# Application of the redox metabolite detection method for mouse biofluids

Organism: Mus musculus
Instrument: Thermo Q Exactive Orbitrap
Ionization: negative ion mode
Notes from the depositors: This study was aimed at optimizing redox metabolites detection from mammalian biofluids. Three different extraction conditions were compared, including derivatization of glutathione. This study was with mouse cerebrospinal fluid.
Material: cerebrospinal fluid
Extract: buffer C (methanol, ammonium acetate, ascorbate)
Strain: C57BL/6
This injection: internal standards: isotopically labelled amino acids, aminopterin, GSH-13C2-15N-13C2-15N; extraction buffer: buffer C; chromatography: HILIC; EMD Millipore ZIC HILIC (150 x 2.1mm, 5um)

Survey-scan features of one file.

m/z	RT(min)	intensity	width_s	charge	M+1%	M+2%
208.954	18.84	1.8e4	14	-	-	-
96.977	18.87	6.6e4	12	-	-	-
316.894	18.89	4.9e4	37	-	-	-
351.057	18.89	1.5e5	3	-	-	-
394.965	18.89	7.3e4	5	-	-	-
249.171	18.89	2.3e4	9	-	-	-
201.113	18.89	2.2e4	12	-	-	-
123.045	18.89	2.1e4	18	-	-	-
125.036	18.89	1.8e4	38	-	-	-
154.947	18.92	3.9e4	11	-	-	-
352.870	18.92	2.1e4	6	-	-	-
123.902	18.92	2.0e4	12	-	-	-
166.066	18.92	1.8e4	9	-	-	-
183.139	18.92	1.7e4	11	-	-	-
176.942	18.94	4.2e4	157	-	-	-
125.024	18.94	2.7e4	74	-	-	-
233.191	18.94	2.5e4	6	-	-	-
94.030	18.94	2.1e4	11	-	-	-
151.051	18.94	2.0e4	15	-	-	-
299.888	18.94	2.0e4	6	-	-	-
346.876	18.94	1.7e4	12	-	-	-
97.041	18.94	1.7e4	14	-	-	-
343.871	18.97	2.2e4	9	-	-	-
315.885	18.97	1.8e4	3	-	-	-
310.878	18.99	4.4e4	17	-	-	-
328.879	18.99	9.2e4	40	-	-	-
113.036	18.99	1.9e4	32	-	-	-
284.268	18.99	1.7e4	9	-	-	-
382.866	19.02	4.1e4	9	-	-	-
355.879	19.02	4.1e4	8	-	-	-
300.917	19.02	3.8e4	18	-	-	-
482.824	19.02	2.9e4	15	-	-	-
221.182	19.02	2.2e4	11	-	-	-
448.837	19.02	2.2e4	11	-	-	-
449.834	19.02	2.1e4	7	-	-	-
422.858	19.02	1.7e4	14	-	-	-
522.806	19.04	2.3e4	6	-	-	-
99.009	19.04	1.2e5	29	-	-	-
394.851	19.04	5.0e4	18	-	-	-
352.894	19.04	3.4e4	12	-	-	-
